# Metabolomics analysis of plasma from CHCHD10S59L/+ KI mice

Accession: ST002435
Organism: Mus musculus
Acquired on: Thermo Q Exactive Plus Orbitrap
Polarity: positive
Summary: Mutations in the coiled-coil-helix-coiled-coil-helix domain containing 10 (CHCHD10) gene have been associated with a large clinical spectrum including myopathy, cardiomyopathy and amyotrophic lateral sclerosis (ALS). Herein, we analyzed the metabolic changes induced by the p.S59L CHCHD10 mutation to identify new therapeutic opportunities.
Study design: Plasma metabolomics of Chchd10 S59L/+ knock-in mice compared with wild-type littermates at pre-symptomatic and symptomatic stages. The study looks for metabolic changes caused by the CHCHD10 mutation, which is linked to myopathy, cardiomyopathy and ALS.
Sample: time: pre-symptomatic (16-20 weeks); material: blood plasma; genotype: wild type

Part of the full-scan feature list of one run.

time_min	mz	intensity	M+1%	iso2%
10.76	213.064	6.3e5	-	-
10.76	216.058	5.0e5	-	-
10.77	215.063	4.7e5	15	-
10.78	70.066	1.6e6	-	-
10.78	244.079	6.3e5	-	-
10.78	113.072	2.4e6	-	-
10.78	373.169	8.7e5	27	19
10.78	115.087	7.2e5	-	-
10.78	143.082	2.5e6	8	-
10.79	83.061	1.1e6	-	-
10.79	187.145	2.7e6	10	-
10.79	140.069	6.8e5	-	-
10.80	115.087	6.3e5	-	-
10.81	496.341	1.2e6	29	-
10.81	72.082	7.5e5	-	-
10.81	112.076	5.4e5	-	-
10.82	204.124	8.6e5	10	-
10.82	160.134	6.3e5	-	-
10.84	230.151	7.1e5	-	-
10.84	525.834	4.9e5	25	-
10.85	86.061	1.6e6	4	-
10.85	144.102	2.7e6	5	-
10.85	114.067	2.3e6	-	-
10.85	204.124	2.0e6	-	-
10.85	119.090	1.7e6	-	-
10.85	160.134	1.4e6	-	-
10.85	83.061	8.8e5	-	-
10.85	163.116	8.1e5	-	-
10.85	84.045	5.2e5	-	-
10.87	278.081	5.9e5	13	-
10.87	231.098	4.8e5	13	-
10.88	511.818	1.0e6	67	-
10.88	112.076	5.4e5	-	-
10.89	496.341	1.2e6	-	-
10.89	74.097	9.6e5	-	-
10.90	178.087	1.0e6	11	-
10.91	265.016	5.1e5	-	-
10.92	128.020	3.1e6	-	-
10.92	185.129	1.9e6	9	-
10.93	114.067	2.0e6	-	-
10.93	192.062	1.8e6	-	-
10.93	119.090	1.7e6	-	-
10.93	204.124	1.5e6	-	-
10.93	156.043	1.4e6	-	-
10.93	140.069	1.3e6	-	-
10.93	83.061	1.1e6	-	-
10.93	160.134	1.1e6	-	-
10.93	123.041	5.2e5	-	-
10.94	625.338	5.8e5	71	-
10.95	228.135	8.3e5	-	-
10.96	145.097	2.2e6	-	-
10.96	153.033	2.0e6	-	-
10.96	229.119	2.3e6	14	-
10.96	614.311	4.7e5	-	-
10.97	110.009	3.0e6	6	17
10.97	257.043	9.2e5	-	-
10.97	113.071	8.7e5	-	-
10.98	285.058	1.7e6	-	-
10.98	282.076	7.4e5	-	-
10.98	70.066	1.0e6	-	-
10.98	61.041	7.0e5	-	-
10.98	88.040	6.5e5	-	-
10.98	574.150	4.8e5	79	-
10.99	553.104	6.4e5	-	-
10.99	309.130	2.2e6	-	-
10.99	249.109	2.0e6	-	-
10.99	114.055	1.8e6	-	-
10.99	693.172	1.3e6	66	-
10.99	149.024	5.0e5	-	-
11.00	455.127	2.4e6	35	17
11.00	74.061	1.4e6	-	-
11.00	88.040	7.6e5	-	-
11.00	146.045	5.7e5	-	-
11.00	106.087	1.5e6	-	-
11.00	130.074	9.7e5	-	-
11.01	471.114	2.5e6	-	-
11.01	147.077	2.1e6	-	-
11.01	130.050	1.5e6	-	-
11.01	260.125	1.3e6	-	-
11.01	511.818	1.1e6	30	-
11.01	257.062	7.4e5	-	-
11.01	258.146	5.7e5	-	-
11.01	130.017	5.0e5	-	-
11.01	258.040	4.9e5	-	-
11.01	99.092	1.7e6	-	-
11.01	190.085	1.6e6	-	-
11.01	281.080	1.1e6	-	-
11.01	215.067	8.7e5	-	-
11.01	167.057	2.6e6	14	-
11.01	74.025	2.3e6	-	-
11.01	566.310	6.9e5	-	-
11.01	291.119	4.7e5	-	-
11.02	168.049	2.1e6	-	-
11.02	800.132	1.1e6	63	30
11.02	778.162	8.4e5	48	-
11.02	496.341	2.7e6	-	-
11.02	560.090	9.2e5	-	-
11.02	130.074	7.2e5	-	-
11.02	235.093	6.6e5	-	-
11.02	512.320	5.8e5	-	-
11.03	152.036	1.7e6	-	-
11.03	84.045	8.0e5	-	-
11.03	141.066	5.9e5	-	-
11.03	564.295	5.9e5	-	-
11.03	200.086	6.5e5	-	-
11.04	75.027	1.4e6	-	-
11.04	217.168	1.3e6	-	-
11.04	201.124	1.3e6	-	-
11.04	88.076	1.3e6	-	-
11.04	348.022	7.0e5	-	-
11.04	216.994	5.1e5	-	-
11.04	131.082	4.7e5	-	-
11.05	111.056	6.2e5	-	-
11.05	132.066	6.2e5	-	-
11.06	169.046	1.5e6	13	-
11.06	113.964	6.5e5	-	-
11.06	204.124	9.6e5	-	-
11.06	205.119	5.9e5	-	-
11.06	163.116	4.7e5	-	-
11.07	496.341	2.1e6	-	-
11.07	691.014	1.9e6	57	-
11.07	348.013	1.2e6	-	-
11.07	106.087	1.2e6	-	-
11.07	293.099	3.1e6	-	-
11.07	217.050	2.4e6	-	-
11.07	216.996	5.4e5	-	-
11.07	584.054	4.6e5	-	-
11.08	300.025	9.2e5	-	-
11.08	336.193	6.7e5	-	-
11.08	160.061	4.8e5	-	-
11.09	145.097	2.7e6	-	-
11.09	708.041	8.1e5	33	-
11.09	131.082	1.1e6	-	-
11.09	152.039	6.6e5	-	-
11.10	83.061	1.4e6	-	-
11.10	345.022	7.7e5	-	-
11.10	112.076	6.4e5	-	-
11.10	154.991	4.9e5	-	-
11.10	173.093	2.5e6	-	-
11.10	411.022	5.9e5	25	-
11.11	473.023	4.8e5	-	-
11.13	122.097	1.9e6	-	-
11.13	182.986	8.1e5	-	-
11.14	568.327	7.0e5	-	-
11.14	496.341	9.2e5	20	-
11.14	61.041	7.4e5	-	-
11.14	70.066	6.4e5	-	-
11.14	367.993	6.3e5	-	-
11.16	243.098	1.1e6	10	-
11.16	384.216	1.1e6	18	-
11.16	592.327	1.1e6	-	-
11.17	123.041	5.5e5	-	-
11.18	147.077	2.1e6	-	-
11.18	114.067	2.0e6	-	-
11.18	130.050	1.3e6	-	-
11.18	204.124	1.1e6	-	-
11.18	160.134	8.8e5	-	-
11.18	170.118	6.0e5	-	-
11.18	74.097	7.7e5	-	-
11.19	590.311	1.7e6	-	-
11.19	496.341	1.4e6	24	-
11.19	524.373	5.5e5	-	-
11.19	106.087	1.4e6	-	-
11.22	591.314	5.6e5	-	-
11.23	496.341	1.1e6	-	-
11.23	205.083	1.8e6	-	-
11.23	74.097	7.9e5	-	-
11.24	114.067	2.3e6	5	-
11.24	130.050	1.3e6	4	-
11.24	190.108	6.6e5	12	-
11.26	84.045	5.6e5	-	-
11.27	204.124	9.2e5	-	-
11.27	74.097	8.1e5	-	-
11.27	160.134	6.6e5	-	-
11.29	244.166	9.0e5	14	-
11.30	74.097	7.5e5	-	-
11.30	496.341	7.5e5	-	-
11.31	568.327	1.1e6	29	-
11.31	162.076	9.3e5	-	-
11.31	468.237	5.3e5	-	-
11.32	496.341	1.5e6	26	-
11.33	310.197	1.7e6	9	-
11.34	440.242	6.2e5	20	-
11.34	88.076	1.7e6	-	-
11.34	72.082	5.5e5	-	-
11.35	480.237	1.2e6	27	5
11.35	74.097	8.5e5	-	-
11.35	231.135	5.3e5	11	-
11.36	114.067	2.7e6	-	-
11.36	204.124	9.9e5	-	-
11.36	130.050	8.9e5	-	-
11.36	160.134	8.3e5	-	-
11.36	70.066	6.5e5	-	-
11.36	170.118	5.4e5	-	-
11.37	198.088	1.1e6	12	-
11.37	83.061	1.1e6	-	-
11.37	604.409	6.7e5	34	-
11.40	217.155	5.9e5	13	-
11.41	114.067	1.4e6	-	-
11.41	204.124	6.0e5	-	-
11.42	70.066	6.7e5	-	-
11.43	199.072	1.3e6	11	-
11.43	309.130	1.9e6	-	-
11.43	590.311	1.3e6	27	-
11.43	132.066	1.2e6	-	-
11.43	61.041	6.6e5	-	-
11.43	509.337	6.2e5	21	-
11.44	666.400	5.7e5	44	11
11.45	450.227	1.1e6	23	-
11.45	456.237	6.1e5	25	-
11.45	622.301	5.5e5	-	-
11.45	295.103	2.0e6	-	-
11.45	205.119	1.7e6	-	-
11.46	132.066	1.7e6	-	-
11.46	130.050	6.6e5	-	-
11.46	496.341	1.1e6	-	-
11.46	70.066	8.2e5	-	-
11.47	143.082	2.2e6	7	-
11.47	202.998	1.4e6	-	-
11.47	147.077	2.3e6	5	-
11.47	130.050	1.6e6	-	-
11.47	114.067	1.5e6	-	-
11.47	204.124	1.3e6	8	11
11.47	119.090	9.9e5	9	-
11.47	221.008	8.1e5	-	-
11.47	244.024	6.9e5	15	-
11.47	84.045	6.1e5	-	-
11.47	170.118	5.8e5	-	-
11.47	480.237	5.5e5	29	-
11.48	160.134	7.4e5	-	-
11.48	74.097	7.2e5	-	-
11.48	138.055	4.8e5	-	-
11.48	102.056	8.9e5	-	-
11.49	83.061	9.9e5	-	-
11.49	70.066	7.6e5	-	-
11.49	112.076	5.7e5	-	-
11.50	448.211	1.2e6	24	-
11.50	550.315	7.0e5	35	-
11.50	466.222	4.9e5	25	-
11.50	652.384	4.8e5	35	-
11.51	149.101	7.4e5	-	-
11.52	178.087	1.1e6	13	-
11.53	152.071	5.8e5	14	-
11.53	213.088	5.0e5	26	-
11.53	566.311	5.1e5	-	-
11.55	496.341	2.5e6	25	-
11.56	144.983	5.7e5	-	-
11.57	102.056	8.9e5	-	-
11.57	216.064	8.5e5	-	-
11.57	74.097	8.0e5	-	-
11.57	496.341	1.6e6	-	-
11.57	175.108	1.1e6	-	-
11.57	204.124	6.6e5	-	-
11.58	438.227	2.1e6	23	-
11.59	83.061	8.7e5	-	-
11.59	70.066	5.8e5	-	-
11.60	217.119	7.2e5	-	-
11.60	147.077	1.5e6	-	-
11.61	132.066	1.4e6	-	-
11.61	102.056	8.2e5	-	-
11.62	462.227	1.1e6	25	-
11.62	88.040	7.0e5	-	-
11.63	638.369	1.1e6	36	7
11.64	102.055	7.7e5	-	-
11.64	124.087	5.2e5	-	-
11.65	496.341	1.5e6	28	-
11.65	129.066	9.0e5	-	-
11.65	286.141	1.9e6	13	-
11.65	466.222	5.2e5	26	-
11.65	442.221	2.2e6	23	4
11.65	100.076	1.0e6	-	-
11.66	83.061	9.9e5	-	-
11.67	132.066	9.8e5	-	-
11.67	317.208	6.2e5	-	-
11.68	609.325	5.3e5	23	-
11.68	495.787	5.7e5	51	-
11.69	496.341	1.5e6	-	-
11.70	608.321	1.6e6	-	-
11.70	203.103	1.5e6	10	-
11.70	624.353	1.3e6	36	8
11.71	74.097	8.3e5	-	-
11.71	70.066	6.5e5	-	-
11.72	162.113	3.5e6	9	-
11.72	114.067	1.7e6	-	-
11.72	147.077	1.5e6	-	-
11.72	130.050	1.2e6	-	-
11.72	83.061	9.7e5	-	-
11.72	204.124	8.1e5	-	-
11.72	160.134	6.0e5	-	-
11.72	170.118	5.2e5	-	-
11.72	496.795	4.6e5	57	-
11.73	496.341	1.1e6	23	-
11.75	247.093	9.1e5	-	-
11.76	424.211	6.4e5	17	-
11.76	270.146	5.1e5	-	-
11.77	198.088	1.2e6	11	-
11.78	557.806	7.6e5	62	-
11.79	215.067	1.2e6	8	-
11.80	287.088	2.4e6	12	-
11.82	104.108	3.1e6	6	-
11.82	162.113	3.0e6	8	-
11.82	114.067	1.7e6	-	-
11.82	147.077	1.3e6	4	-
11.82	83.061	1.1e6	-	-
11.82	204.124	5.7e5	-	-
11.82	160.134	5.0e5	-	-
11.82	170.118	4.8e5	-	-
11.83	434.195	9.4e5	21	-
11.83	413.214	6.9e5	-	-
11.84	187.072	6.7e5	-	-
11.85	412.211	3.5e6	-	-
11.86	245.114	4.8e5	-	-
11.86	128.020	1.8e6	-	-
11.86	428.206	1.7e6	22	5
11.86	102.056	1.7e6	5	-
11.86	440.242	8.1e5	25	-
11.86	269.125	6.5e5	12	-
11.87	496.341	8.0e5	-	-
11.88	74.097	8.4e5	-	-
11.88	72.045	6.0e5	-	-
11.88	202.020	5.9e5	-	-
11.88	148.061	5.0e5	-	-
11.89	60.045	7.0e5	-	-
11.89	478.222	7.5e5	28	-
11.91	185.056	1.9e6	10	-
11.92	496.341	1.4e6	27	-
11.93	114.067	1.8e6	-	-
11.93	159.077	8.5e5	-	-
11.93	110.009	1.7e6	-	-
11.93	204.124	1.1e6	6	-
11.93	160.134	7.2e5	-	-
11.93	144.102	6.6e5	-	-
11.94	424.211	3.3e6	20	5
11.95	188.129	1.3e6	-	-
11.95	383.205	1.2e6	19	-
11.95	74.097	8.1e5	-	-
11.96	570.342	8.5e5	-	-
11.96	482.779	6.3e5	47	-
11.97	252.099	6.8e5	14	-
12.00	295.177	3.2e6	15	-
12.03	496.341	1.0e6	-	-
12.03	212.104	2.3e6	10	-
12.04	162.113	2.9e6	7	-
12.04	204.124	7.7e5	-	-
12.04	160.134	5.3e5	-	-
12.04	132.077	3.3e6	5	-
12.04	114.067	1.7e6	-	-
12.04	144.102	5.4e5	-	-
12.05	429.209	1.8e6	16	4
12.05	468.237	1.3e6	-	-
12.06	353.220	8.9e5	22	-
12.07	496.341	4.8e5	-	-
12.08	495.787	8.0e5	61	-
12.09	241.155	1.2e6	-	-
12.09	383.230	5.2e5	-	-
12.10	496.795	7.8e5	58	-
12.11	147.077	1.4e6	8	-
12.11	255.039	1.0e6	-	-
12.11	229.130	5.7e5	-	-
12.13	475.790	1.5e6	54	-
12.13	315.153	8.2e5	11	-
12.14	130.050	8.2e5	-	-
12.14	132.077	3.5e6	4	-
12.14	162.113	3.4e6	8	-
12.14	114.067	1.8e6	-	-
12.14	496.341	1.5e6	-	-
12.14	204.124	8.8e5	-	-
12.14	160.134	6.6e5	-	-
12.14	144.102	5.4e5	-	-
12.14	74.072	4.8e5	-	-
12.17	271.130	8.4e5	14	-
12.17	290.172	5.5e5	15	-
12.18	496.341	5.0e5	-	-
12.20	305.147	7.3e5	-	-
12.22	469.790	1.1e6	46	-
12.26	160.134	6.9e5	-	-
12.26	132.077	3.1e6	5	-
12.26	162.113	3.1e6	9	-
12.26	114.067	1.5e6	6	-
12.26	204.124	7.9e5	-	-
12.26	144.102	5.1e5	-	-
12.27	83.061	1.1e6	6	-
12.32	489.787	6.2e5	-	-
12.32	228.135	1.5e6	12	-
12.32	441.758	2.0e6	48	-
12.32	482.779	1.0e6	60	-
12.32	475.772	9.2e5	61	-
12.34	104.108	2.9e6	6	-
12.34	162.113	2.4e6	7	-
12.34	132.077	2.4e6	4	-
12.34	114.067	1.1e6	-	-
12.34	74.097	8.3e5	-	-
12.34	204.124	4.9e5	-	-
12.35	239.065	7.0e5	-	-
12.36	450.190	6.3e5	22	-
12.36	476.779	1.1e6	50	-
12.38	274.141	1.4e6	-	-
12.40	414.190	1.5e6	16	-
12.41	227.064	8.0e5	-	-
12.43	408.180	2.4e6	-	-
